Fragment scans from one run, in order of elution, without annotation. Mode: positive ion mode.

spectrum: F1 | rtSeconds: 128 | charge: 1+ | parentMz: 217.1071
          m/z    Intensität
      55.0551            17
      83.0498            35
      85.0653             3
      87.0444             3
      89.0603            17
     100.0398             7
     101.0602            17
     111.0444            63
     113.0600             5
     127.0752             5
     129.0547            18
     155.0702            87
     173.0808            98
     175.0866             3
     199.0968            11
     217.1070           100

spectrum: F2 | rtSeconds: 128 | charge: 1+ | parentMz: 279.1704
          m/z    Intensität
      86.0970           100
     120.0810            58
     149.0233            15
     166.0862            13
     279.1699            16

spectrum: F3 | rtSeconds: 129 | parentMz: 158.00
          m/z    Intensität
      78.9977            15
      97.0081            47
     106.9923            28
     125.0027           100
     139.0181             5

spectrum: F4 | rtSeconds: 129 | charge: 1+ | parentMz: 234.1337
          m/z    Intensität
      55.0551             4
      83.0499             6
      89.0605             3
     101.0600             5
     111.0444            17
     129.0545             5
     155.0702            17
     173.0807            32
     199.0965             4
     216.1018             9
     217.1069           100

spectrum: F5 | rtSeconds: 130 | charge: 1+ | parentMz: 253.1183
          m/z    Intensität
     147.0916            20
     161.1073            28
     165.1023             4
     175.0868             4
     189.1022             4
     207.1128            12
     217.0969             5
     235.1076           100
     253.1181            71

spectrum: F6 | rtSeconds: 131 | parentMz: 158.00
          m/z    Intensität
      78.9976            15
      97.0080            47
     106.9923            29
     125.0026           100
     139.0181             5
     158.0027             3

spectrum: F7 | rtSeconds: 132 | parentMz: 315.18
          m/z    Intensität
      70.0658             3
     121.0284             3
     156.1379             7
     167.0598             1
     181.0492             5
     185.0707             6
     211.0860             4
     235.0865             2
     283.1077            41
     285.0758            30
     315.1776           100

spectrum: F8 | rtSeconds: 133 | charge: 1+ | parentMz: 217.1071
          m/z    Intensität
      55.0550            18
      83.0497            35
      89.0603            17
     101.0601            16
     111.0444            60
     113.0597             4
     127.0757             6
     129.0547            19
     144.0804             3
     155.0702            82
     173.0136             3
     173.0808            98
     199.0963            12
     217.1068           100

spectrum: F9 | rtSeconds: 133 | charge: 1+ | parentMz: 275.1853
          m/z    Intensität
      55.0550            23
      67.0550            54
      69.0706            34
      71.0498            59
      79.0549            21
      81.0705           100
      83.0862             8
      85.0288            32
      85.0655             8
      87.0445             7
      91.0548            24
      93.0705            36
      95.0860            25
      97.0653            20
      99.0445            55
     105.0701            14
     107.0859             9
     109.1016             8
     111.1172             8
     115.0392            19
     119.0852            28
     121.1016            31
     123.1171            49
     133.1011            17
     139.1117            56
     141.1273            18
     161.1326            32
     175.1486            34
     185.1323            15
     193.1593            10
     203.1433            31
     221.1531            41
     239.1643            42
     243.0753             7
     257.1760            14
     275.1837            28

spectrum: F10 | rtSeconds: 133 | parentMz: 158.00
          m/z    Intensität
      78.9976            16
      97.0080            51
     106.9922            28
     125.0026           100
     139.0181             5

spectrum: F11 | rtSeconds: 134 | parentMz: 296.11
          m/z    Intensität
      72.0815             5
     151.0390             5
     179.0338            19
     194.0449             3
     196.0605             9
     208.0610             5
     250.1071           100
     296.1126            22

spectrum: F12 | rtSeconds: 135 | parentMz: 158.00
          m/z    Intensität
      78.9977            16
      97.0080            49
     106.9923            29
     125.0026           100
     139.0181             5

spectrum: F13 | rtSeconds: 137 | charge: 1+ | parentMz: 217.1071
          m/z    Intensität
      55.0551            25
      83.0497            35
      89.0603            16
      98.0603             6
     101.0601            17
     111.0443            60
     113.0599             5
     127.0755             5
     129.0547            21
     129.0695             4
     130.0322             4
     144.0810             5
     155.0702            80
     173.0132             6
     173.0808            95
     199.0962            12
     217.1066           100

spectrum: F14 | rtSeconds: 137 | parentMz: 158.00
          m/z    Intensität
      78.9977            15
      97.0081            50
     106.9923            28
     125.0027           100
     139.0182             5

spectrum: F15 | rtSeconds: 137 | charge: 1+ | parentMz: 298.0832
          m/z    Intensität
      73.0477            29
      74.0470             7
      91.0579            46
      92.0568            11
     145.0386             4
     145.8724             3
     224.0283             5
     226.0436            19
     228.0225             4
     252.0325             6
     266.0208             4
     266.9986             8
     267.9991           100
     282.0515            46
     284.0307            68

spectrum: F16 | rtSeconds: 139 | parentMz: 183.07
          m/z    Intensität
      56.9431             7
      72.9378             8
      81.0704             4
      90.9482             7
     109.0652             4
     113.9640            47
     131.9743            24
     141.9586            11
     159.9691            17
     165.0546           100
     183.0668            12

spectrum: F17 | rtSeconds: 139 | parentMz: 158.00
          m/z    Intensität
      78.9977            14
      97.0081            47
     106.9923            27
     125.0027           100
     139.0181             5

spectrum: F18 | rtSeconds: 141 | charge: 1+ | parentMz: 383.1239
          m/z    Intensität
     118.0654            19
     130.0650             3
     144.0805            10
     146.0602            35
     151.0392            10
     179.0345            11
     188.0705           100
     205.0971            53

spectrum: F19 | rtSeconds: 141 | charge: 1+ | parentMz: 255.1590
          m/z    Intensität
      55.0186            12
      55.0552            12
      57.0343             8
      67.0551            55
      69.0706            54
      71.0498            42
      79.0548            39
      81.0705            59
      83.0497             9
      85.0291            62
      87.0448            13
      91.0546            11
      93.0703            49
      95.0860           100
      97.0290            13
      97.0655            11
      99.0444            66
     105.0704             9
     107.0859            13
     109.1014            24
     111.0810             9
     115.0392            14
     119.0855             9
     121.1014            59
     123.1168            11
     135.1168             9
     139.1119            65
     153.1275             9
     159.1176            11
     173.1328            22
     191.1426             9
     195.1380            11
     201.1277            10
     213.9223             9
     219.1378            33
     237.1467            48

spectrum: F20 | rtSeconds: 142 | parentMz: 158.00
          m/z    Intensität
      78.9977            16
      97.0081            50
     106.9923            28
     125.0026           100
     139.0181             5

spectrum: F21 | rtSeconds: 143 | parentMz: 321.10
          m/z    Intensität
     131.0859             3
     153.0547            10
     169.0646            18
     177.0546             3
     181.0494            40
     187.0753             6
     197.0595            20
     205.0496            22
     215.0701            25
     223.0600            26
     243.0652             9
     249.0392             6
     261.0756           100
     267.0497            59
     279.0861            76
     303.0863            64
     321.0973            15

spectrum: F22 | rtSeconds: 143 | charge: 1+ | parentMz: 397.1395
          m/z    Intensität
      67.0979             6
     144.0808            95
     181.0495           100
     217.0972            50

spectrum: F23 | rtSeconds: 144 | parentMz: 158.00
          m/z    Intensität
      78.9977            14
      97.0081            46
     106.9923            28
     125.0026           100
     139.0181             5

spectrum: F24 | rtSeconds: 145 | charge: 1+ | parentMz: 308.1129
          m/z    Intensität
      86.0970            24
     111.0443             4
     139.0392             4
     151.0389            13
     178.0495             3
     179.0340            27
     194.0445             7
     195.0289            47
     196.0604            46
     202.0866            13
     208.0604            14
     224.0555             8
     252.0503            83
     262.1073            28
     280.1181            34
     308.1130           100

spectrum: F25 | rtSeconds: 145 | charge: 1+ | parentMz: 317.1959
          m/z    Intensität
      55.0550             8
      67.0550            25
      69.0343            43
      69.0705             7
      71.0498            26
      79.0549            19
      81.0705            25
      83.0497            14
      85.0654            17
      91.0548            15
      93.0704            21
      95.0498             5
      95.0859            13
      97.0652             7
      99.0809            20
     105.0705            16
     107.0496             7
     109.1012             6
     111.0445            44
     119.0857             7
     121.1015            14
     129.0548           100
     131.0856            15
     135.1168            18
     143.0705            14
     155.0694             7
     161.1329             6
     171.0649             6
     171.1380            13
     185.1325             7
     245.1535            21
     263.1645            35
     281.1745            62
     299.0552             6
     299.1850            25
     317.1955            28

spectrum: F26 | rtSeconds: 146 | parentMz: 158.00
          m/z    Intensität
      78.9977            15
      97.0081            51
     106.9923            28
     125.0027           100
     139.0182             5

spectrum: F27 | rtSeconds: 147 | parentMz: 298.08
          m/z    Intensität
      66.9339             5
      66.9370            17
      73.0476            33
      74.0470             5
      74.0507             4
      91.0582            44
      92.0571             8
     120.0806             5
     133.9119             5
     151.0392            16
     179.0339            10
     195.9198             4
     225.0423            17
     226.0432            23
     266.0208             5
     266.9985            10
     267.9997           100
     269.9802             4
     282.0507            43
     284.0307            72
     286.0092             5
     288.3460             5
     294.9652             4
     298.0786             6

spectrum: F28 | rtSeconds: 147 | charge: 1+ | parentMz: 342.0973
          m/z    Intensität
      79.0550             4
     103.0546            13
     120.0810            26
     139.0392             4
     194.0447             4
     195.0289            23
     222.0910             5
     268.0962             7
     294.0768             4
     296.0916           100
     314.1036             9
     342.0969            44

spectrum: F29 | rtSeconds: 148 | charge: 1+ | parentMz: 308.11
          m/z    Intensität
      69.0707             2
      86.0968            27
     111.0447             3
     139.0389             3
     151.0392            10
     179.0332            22
     194.0451             4
     195.0287            38
     196.0604            27
     208.0601            14
     224.0570             2
     252.0499            61
     252.0740             3
     262.1077            27
     280.1181            34
     308.1127           100

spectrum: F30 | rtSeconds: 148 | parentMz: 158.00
          m/z    Intensität
      78.9977            16
      97.0080            49
     106.9923            28
     125.0026           100
     139.0181             5

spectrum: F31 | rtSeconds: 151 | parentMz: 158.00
          m/z    Intensität
      78.9977            15
      97.0081            49
     106.9923            29
     125.0027           100
     139.0182             5

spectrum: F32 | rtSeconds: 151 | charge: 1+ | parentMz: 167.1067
          m/z    Intensität
      67.0550             4
      79.0549            12
      81.0705            21
      84.9603            18
      91.0547             7
      93.0704            43
      95.0860             8
      97.0652             3
     102.9706             5
     105.0702             8
     107.0859             5
     109.0651             7
     121.0651             9
     121.1014           100
     123.1170            12
     125.0599             7
     139.1117            13
     149.0232             5
     149.0961            18
     167.1065            20

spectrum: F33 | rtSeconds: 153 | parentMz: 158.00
          m/z    Intensität
      78.9977            14
      97.0081            46
     106.9923            28
     125.0027           100
     139.0181             5

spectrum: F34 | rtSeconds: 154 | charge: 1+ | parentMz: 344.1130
          m/z    Intensität
      91.0548            10
     105.0703             7
     120.0809             6
     151.0390            11
     179.0338            20
     298.1073           100
     344.1129            33

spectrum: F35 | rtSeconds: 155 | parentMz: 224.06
          m/z    Intensität
      58.0658             5
      65.9772            14
      65.9810             7
      72.9376            14
      73.0475            11
      79.0547             4
      84.9380             3
      90.9482             6
      91.0580            15
      92.0575             6
      93.0703            29
      95.0499             3
      96.9381            14
     113.9642            32
     114.9485            20
     119.0495             4
     121.0651             5
     131.9746            22
     132.9586            18
     137.9640             5
     143.0161             4
     150.0270             3
     153.9591             6
     155.9749            70
     156.9824            38
     158.9766             5
     159.9465             4
     165.0544            17
     174.9933            16
     177.9565            48
     179.0333             5
     182.9614             4
     200.9723           100
     208.0320            23
     209.0121             4
     210.0119            57

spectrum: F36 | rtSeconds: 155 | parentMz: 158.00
          m/z    Intensität
      78.9977            15
      97.0081            48
     106.9924            26
     125.0027           100
     139.0181             5

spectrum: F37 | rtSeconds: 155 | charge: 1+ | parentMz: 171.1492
          m/z    Intensität
      55.0551            11
      69.0705             4
      72.0451            58
      83.0863            14
      89.0715            58
      97.0080             5
     107.0858             3
     126.9557             3
     144.9661             4
     148.0185             6
     171.1493           100

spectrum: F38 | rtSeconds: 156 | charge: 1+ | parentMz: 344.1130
          m/z    Intensität
      91.0547             9
     105.0702             6
     120.0810             5
     151.0390            12
     179.0338            21
     298.1073           100
     344.1127            34

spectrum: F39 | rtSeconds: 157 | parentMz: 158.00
          m/z    Intensität
      78.9977            16
      97.0081            50
     106.9923            26
     125.0027           100
     139.0181             6

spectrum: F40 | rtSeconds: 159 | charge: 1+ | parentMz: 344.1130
          m/z    Intensität
      65.9836            10
      91.0546             9
     105.0702             7
     120.0809             5
     151.0390            12
     179.0339            19
     298.1073           100
     344.1131            36

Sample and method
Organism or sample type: Epicoccum nigrum
Acquired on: Q Exactive Plus
Study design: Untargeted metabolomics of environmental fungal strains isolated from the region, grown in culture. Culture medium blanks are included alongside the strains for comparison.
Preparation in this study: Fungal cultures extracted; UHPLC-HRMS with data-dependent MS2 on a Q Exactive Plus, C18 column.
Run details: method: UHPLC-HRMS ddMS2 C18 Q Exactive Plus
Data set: environmental fungi dataset 01
Tags: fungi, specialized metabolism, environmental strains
